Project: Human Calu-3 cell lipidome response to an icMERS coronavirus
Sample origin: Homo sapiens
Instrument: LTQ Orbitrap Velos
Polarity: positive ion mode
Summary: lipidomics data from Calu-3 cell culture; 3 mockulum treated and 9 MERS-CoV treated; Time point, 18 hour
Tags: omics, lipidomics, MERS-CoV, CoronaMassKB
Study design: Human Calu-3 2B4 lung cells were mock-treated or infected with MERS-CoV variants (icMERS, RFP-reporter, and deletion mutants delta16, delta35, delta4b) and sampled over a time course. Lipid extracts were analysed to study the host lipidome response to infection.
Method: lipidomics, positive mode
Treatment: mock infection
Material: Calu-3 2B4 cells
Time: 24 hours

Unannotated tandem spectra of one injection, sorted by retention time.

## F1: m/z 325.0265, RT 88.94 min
102.9966:4 122.1313:6 123.0781:10 137.1510:5 140.1080:5 151.1051:3 156.1539:8 167.1137:5 175.1851:4 179.0832:3 207.1698:5 208.2093:7 217.0740:7 220.1559:4 234.2703:5 235.2693:7 238.1626:9 241.2115:5 245.1108:3 248.1998:13 250.8108:10 262.2939:4 263.2048:6 266.0709:43 267.0586:24 268.2320:16 279.1662:10 280.3108:15 282.1998:10 284.2307:13 290.3490:6 291.1853:23 294.2879:8 307.3693:25 308.2321:100 309.3565:29

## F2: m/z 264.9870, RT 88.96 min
95.0852:4 97.1009:4 109.1009:3 111.1169:3 121.1016:3 123.1164:3 125.9357:2 135.1165:3 137.1324:2 149.1322:2 157.1847:1 163.1470:1 165.1622:1 177.0899:1 181.1623:1 189.1603:1 207.9744:2 221.9926:7 222.9768:100 223.9781:75 224.9788:23 241.9874:2 247.1643:2 247.2422:11 247.9706:2 251.9846:1 264.9868:75

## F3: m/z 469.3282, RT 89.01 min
170.9177:5 179.1044:3 199.1506:2 225.0980:3 235.2039:2 275.1538:3 279.1578:4 280.2311:2 294.9738:2 299.3074:2 309.0597:2 319.1588:2 329.1606:100 330.2436:10 337.2630:3 339.1578:3 357.2693:2 369.0408:2 373.4134:3 381.2757:5 383.1664:2 384.2195:3 387.0323:11 391.3679:3 395.2854:5 397.3661:2 409.2916:10 410.3172:5 411.2045:5 413.2874:3 425.1946:2 433.1404:3 437.3072:3 450.6642:7 451.3512:48 452.4637:9

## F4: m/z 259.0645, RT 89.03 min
109.1507:8 129.0208:10 156.9679:10 164.8650:4 174.0103:9 177.0799:24 185.0720:13 197.0961:25 199.0828:32 201.9212:5 213.1873:19 214.0367:17 217.1830:66 224.1357:35 227.0974:16 230.9654:4 241.2605:100 242.1684:58

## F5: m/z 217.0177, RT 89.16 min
73.0067:9 80.9739:6 113.9852:16 129.0575:22 131.0864:8 143.0315:15 145.0419:3 155.0799:62 157.1404:100 159.0232:11 161.1519:26 162.9489:9 170.0885:11 173.0346:66 174.0450:6 175.0138:19 199.0747:82

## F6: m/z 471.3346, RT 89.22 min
113.0942:6 191.1578:5 235.0812:5 237.0647:9 249.2037:8 252.1126:5 253.0557:7 263.1393:9 267.1157:10 270.2201:10 271.2915:13 293.1926:5 294.9752:5 299.2378:6 311.1076:10 329.3192:26 330.2855:18 371.3093:10 375.3508:10 383.2647:25 386.2266:25 387.1938:15 389.2646:27 411.1977:44 412.1327:8 413.1355:24 414.1682:11 415.2891:10 427.3469:17 435.2885:13 436.3239:7 442.4431:5 453.3549:100 454.2955:24 462.1158:12 462.9599:5

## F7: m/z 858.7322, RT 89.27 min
183.9288:100 425.4066:2 532.6020:3 534.5461:2 535.6953:2 553.7483:2 561.6395:6 573.6403:3 574.7064:2 575.7285:4 576.5587:2 594.7114:3 601.5964:4 602.6914:2 631.4921:4 643.5441:2 675.5987:2 717.5770:4 718.5986:4 726.9152:2 732.5290:2 742.6330:3 770.8115:3 773.5319:3 777.5954:2 798.8423:10 799.8278:9 800.7615:5 801.7531:2 812.8461:3 822.4391:2 823.5485:3 832.2895:2 840.8347:5 841.8048:10 849.5323:3

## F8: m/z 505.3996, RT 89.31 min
169.0924:4 179.0592:3 221.2633:3 265.2785:3 299.0832:3 305.2351:3 309.3824:4 311.1084:3 321.3547:3 332.2158:4 341.1784:5 342.1604:3 343.1398:3 351.3524:4 361.2216:3 389.3506:9 393.3042:3 399.3185:3 403.4658:3 417.4171:6 419.4857:3 423.1752:17 427.4036:3 429.2224:3 430.4242:4 431.4554:8 439.4270:3 445.4587:14 447.1075:9 448.3610:9 461.8526:5 469.2861:2 487.4890:100 488.5247:25 496.9137:29 497.5507:16

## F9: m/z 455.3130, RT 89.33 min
151.0798:5 157.1938:6 165.0675:4 209.0027:7 267.2182:12 283.0546:7 295.2666:5 297.2215:10 300.3118:5 307.1526:5 315.1901:10 323.2451:4 325.3014:14 329.2843:10 359.1838:10 363.2983:6 367.2662:5 370.1284:18 371.3401:18 373.0854:16 373.9310:8 377.3868:12 379.3206:4 381.2580:16 395.4288:27 397.1532:34 401.9160:5 411.2783:5 412.4729:7 413.3791:12 419.4913:6 423.4061:7 437.4419:100 438.5032:13 446.0270:7 446.8133:14

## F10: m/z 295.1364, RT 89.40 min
123.0815:12 137.0339:6 139.1075:3 143.0525:3 149.0668:7 151.0473:3 152.1923:3 157.1235:9 165.1227:8 169.0077:3 177.1100:9 177.9027:2 178.9950:8 191.0960:3 193.0667:6 196.1955:4 196.9159:5 203.1680:6 209.1713:2 211.1270:4 212.9206:2 217.2399:4 218.8562:5 221.0891:7 222.1190:2 225.2065:3 235.1949:19 236.2079:5 237.1429:28 249.2199:8 253.1986:11 259.1972:4 267.2401:17 275.2437:3 277.1444:100 278.2307:24

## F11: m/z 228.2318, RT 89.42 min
58.0608:10 59.0044:19 99.0322:8 111.1509:7 115.1318:4 125.0791:14 128.0210:100 142.1577:8 143.8306:9 145.0924:13 154.1013:4 156.0531:5 164.0756:4 168.1984:45 169.0142:28 169.9936:36 175.1663:13 182.1034:52 186.1625:49 192.1646:40 193.2384:6 200.2576:10 210.2312:56 211.1665:55

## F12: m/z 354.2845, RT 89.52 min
103.0874:100 113.0725:2 116.9619:1 119.0762:3 137.0924:2 152.0007:1 167.0850:1 175.0659:57 181.0118:1 209.0919:2 211.2151:1 212.1094:2 222.1015:1 266.1880:1 267.1307:5 269.0677:2 272.1360:1 281.1664:2 292.2140:2 293.2169:2 295.2656:2 296.2491:2 297.1096:2 298.2249:1 311.1510:1 312.2659:2 318.3049:3 337.3228:28

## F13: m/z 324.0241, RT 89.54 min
95.9810:4 123.1318:8 132.9864:4 151.0848:5 162.0418:11 164.2011:8 179.0165:8 180.0573:11 181.0899:8 193.0928:4 198.1788:5 203.1385:6 205.0269:10 210.1469:14 222.0941:6 224.1389:12 233.1110:7 236.1167:13 239.1810:8 243.2128:6 249.7262:9 251.2602:8 261.1990:4 262.2137:6 264.0176:28 265.1600:10 266.1204:10 278.2152:5 279.3268:14 285.1128:6 288.2891:9 296.3278:8 302.3163:10 305.3542:17 306.2693:100 307.2491:29

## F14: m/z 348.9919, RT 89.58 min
104.9918:33 119.8521:28 126.0063:30 133.1480:27 184.9866:100 200.8198:29 238.0030:31 239.2201:31 245.7949:29 331.2548:35

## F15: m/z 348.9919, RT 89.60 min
133.0527:4 151.0890:6 163.0819:4 179.1016:8 193.0526:24 195.0497:12 195.9212:7 207.2196:11 209.1204:20 221.2401:9 222.1711:6 231.0193:6 233.0189:13 237.2690:11 239.1565:16 243.0323:8 245.1432:6 247.1943:8 250.2519:9 251.0691:18 260.1978:4 261.3018:13 266.9955:21 269.0184:4 271.1894:5 275.1869:4 278.3069:12 288.2623:8 289.2532:19 291.0552:15 303.3572:20 313.3594:37 330.3447:9 331.3491:100 332.3789:21 340.4091:22

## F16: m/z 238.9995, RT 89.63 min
94.9733:1 98.9336:1 116.9679:46 117.9712:17 124.1121:4 125.0964:3 133.0872:3 134.9779:3 138.0004:52 138.1270:3 138.9845:3 156.0107:5 162.0005:27 163.9380:1 164.1431:5 166.0097:1 179.0270:87 179.0775:3 180.0117:3 180.9950:37 181.0816:3 182.1541:17 195.0361:24 196.0395:78 196.1703:7 196.9396:1 196.9524:2 197.0409:100 221.2016:5 222.1848:8 239.0001:58

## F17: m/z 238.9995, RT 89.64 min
83.0454:2 109.0464:10 112.9782:4 122.1348:3 123.0999:6 124.1039:2 125.0104:3 133.0560:24 135.0373:3 137.1348:6 139.0643:4 141.0404:3 150.9470:7 152.0478:2 160.9734:3 164.1449:10 165.1273:5 167.2088:3 169.2148:3 175.1125:2 177.1139:5 178.9718:100 179.8675:2 181.0684:14 182.1514:12 185.2055:2 193.2480:21 195.0419:11 195.9527:68 196.9432:96 198.0420:6 203.2233:8 208.0880:3 211.2254:3 221.1474:91 222.1957:7

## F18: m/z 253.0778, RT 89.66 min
85.0657:1 98.1302:1 109.0432:2 123.0232:4 127.0274:2 133.0918:2 137.1251:8 139.1357:4 141.1464:2 148.0899:3 151.1467:4 155.0944:5 156.1936:1 165.1271:6 168.0067:2 169.0637:7 175.1275:10 177.0600:2 179.1618:3 192.9699:84 194.0526:1 195.1187:18 196.2354:7 197.2093:1 207.1287:10 211.0027:100 211.9483:3 217.2106:16 218.2771:2 219.1243:2 225.1745:2 235.2260:94

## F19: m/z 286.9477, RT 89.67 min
104.9921:100 177.0674:33 204.9561:4 205.0445:4 243.0989:3 273.8804:3 283.7767:3

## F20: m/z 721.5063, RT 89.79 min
184.1866:36 395.2453:14 413.4212:10 421.3817:20 439.4313:16 467.4795:14 497.3958:19 517.4815:8 531.5837:8 537.5536:11 548.5933:11 549.5635:11 563.9210:9 574.7632:9 579.1329:16 591.6042:10 593.6832:9 599.8422:8 606.7939:11 608.8475:8 633.5544:15 636.5511:22 637.2593:15 639.8110:8 645.6258:11 660.7346:30 661.5945:56 662.5215:9 663.6926:39 673.9883:8 678.0285:9 679.6127:13 685.6016:41 702.8413:31 703.8401:100 704.7878:37

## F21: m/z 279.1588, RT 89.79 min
109.1012:29 137.0954:20 149.0230:100 151.8529:18 261.1828:24 261.2233:41 262.2270:18

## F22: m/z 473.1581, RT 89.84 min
96.9606:4 136.0791:5 141.8696:5 174.8595:5 195.0360:57 210.0336:4 237.0835:35 275.1507:5 361.1572:36 363.7762:5 369.3780:5 417.2190:100 455.7688:5

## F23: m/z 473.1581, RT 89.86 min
137.0798:4 163.1056:3 195.0004:6 237.0186:85 259.1919:3 267.1311:3 279.1628:3 291.2253:4 299.2520:4 309.2139:5 311.3821:3 314.9531:5 325.0857:3 329.9400:7 331.0526:3 340.2185:3 341.2635:10 361.2534:4 369.2993:4 371.3189:4 374.1876:2 384.6510:3 388.2626:10 389.2403:8 391.1280:5 398.4038:4 408.9912:5 411.4439:3 413.1775:8 415.3462:3 417.2088:100 429.3401:7 437.3563:4 445.4609:3 455.4824:22 456.4801:15

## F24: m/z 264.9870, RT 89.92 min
95.0851:4 97.0647:2 97.1007:4 109.1009:4 111.1167:3 121.1010:3 123.1171:2 125.9359:2 131.9514:1 135.1161:3 139.1113:1 149.1320:2 151.1483:2 163.1470:2 177.0896:2 177.1647:1 191.1764:1 195.1741:1 198.8096:1 207.9747:1 221.9927:6 222.9767:100 223.9780:83 224.9788:24 241.9886:2 247.1422:1 247.1678:1 247.2031:1 247.2420:14 251.9825:2 264.9868:79

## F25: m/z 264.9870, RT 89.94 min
66.9643:2 71.0950:2 81.1081:3 81.9911:3 93.0997:2 97.1340:4 110.9688:3 119.0405:1 121.1258:2 124.0604:3 125.1058:1 135.1239:11 149.1242:8 151.0339:4 162.2065:1 165.1371:10 169.1675:2 173.1101:2 175.0779:1 177.0667:5 183.2186:2 195.1873:4 204.1699:2 205.2023:11 205.9873:2 207.1922:3 208.0680:2 209.2463:3 221.0953:2 222.2387:1 223.2202:2 229.1106:7 236.2477:1 237.1546:2 247.2163:100 248.0622:3

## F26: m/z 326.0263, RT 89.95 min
153.0700:5 215.0258:2 222.9935:4 223.9781:7 224.9788:74 228.0915:1 229.1000:2 233.0360:7 241.0412:1 248.9727:1 251.0469:3 266.0053:35 266.9892:100

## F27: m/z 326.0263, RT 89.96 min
111.0154:6 114.1034:4 141.1693:7 142.0983:5 151.0969:3 170.1821:5 175.0186:4 180.1143:14 183.0967:11 184.1710:6 185.0710:3 186.1895:5 199.9792:2 209.2314:3 211.1256:7 219.2718:3 225.2654:4 235.1087:2 238.2035:6 251.2401:8 252.2362:6 258.1111:4 262.1956:6 266.1627:33 267.1483:17 268.1706:6 270.1716:6 280.3015:6 281.2092:6 283.3320:5 284.2051:8 290.3200:3 306.3231:3 307.3356:21 308.2659:100 309.2120:26

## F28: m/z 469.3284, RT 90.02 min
170.8241:4 209.9391:2 211.1592:4 212.1196:2 253.2632:2 261.3281:2 267.1955:4 269.1770:4 307.3391:3 329.1999:100 330.2574:11 337.3533:6 339.2478:3 351.3563:4 367.2511:3 380.4543:2 384.1092:3 385.2292:3 387.2550:5 388.0963:3 391.3524:2 395.2951:4 397.1937:3 408.6602:3 409.3301:17 410.2948:6 411.4030:14 425.3218:4 427.2803:2 433.4296:3 450.7212:7 451.5442:39 452.5235:10 453.5434:2 460.2654:4 461.1781:4

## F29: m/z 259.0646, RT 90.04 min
76.0450:8 121.1099:8 129.0688:11 141.1086:5 145.1076:13 156.1092:19 156.9845:9 167.1802:9 173.1987:30 175.0130:19 177.0031:9 189.1973:5 199.0849:76 200.1865:13 201.1111:21 206.2537:7 213.1912:9 214.2560:21 215.2736:6 217.1657:100 223.1405:11 232.1898:9 242.2505:28 246.9959:20

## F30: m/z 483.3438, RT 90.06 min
193.1335:7 195.0218:6 227.1650:8 237.1463:6 251.1912:8 253.2757:7 259.0550:8 273.2512:5 293.2436:11 295.1508:8 301.3456:7 309.0546:17 319.3600:5 327.3095:5 343.3149:8 351.2456:9 364.2289:6 365.4066:7 367.1753:11 377.2845:9 395.3789:12 397.0049:6 398.2419:14 399.2840:11 401.2107:17 409.2863:19 420.4451:6 423.2529:29 425.4655:12 439.1862:11 447.3524:9 463.7792:5 465.2848:98 466.5488:40 474.9688:53 483.3486:100

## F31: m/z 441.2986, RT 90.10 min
138.1429:6 170.9541:10 193.0466:7 195.2171:11 211.1237:19 233.1698:6 235.2974:7 237.1179:8 239.1784:6 251.1482:7 255.1302:15 259.1141:6 269.1855:14 271.9720:6 273.1717:6 283.2176:15 309.2004:15 311.3579:16 315.1994:22 320.2627:6 323.3985:11 339.3292:6 347.4197:8 351.2349:13 353.2283:17 357.2231:23 359.1939:10 367.2706:21 379.2685:11 380.0726:9 381.2365:59 383.3410:12 405.3928:14 406.2565:18 423.3822:100 424.3001:38

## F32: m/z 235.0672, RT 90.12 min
81.1165:6 102.9467:2 113.0448:4 121.0351:3 123.0938:4 142.9427:4 147.1158:2 151.1599:5 157.0254:3 162.1053:1 163.1266:1 175.0315:12 179.0472:15 191.0946:4 193.0356:100 199.1954:9 202.9759:4 217.2344:73
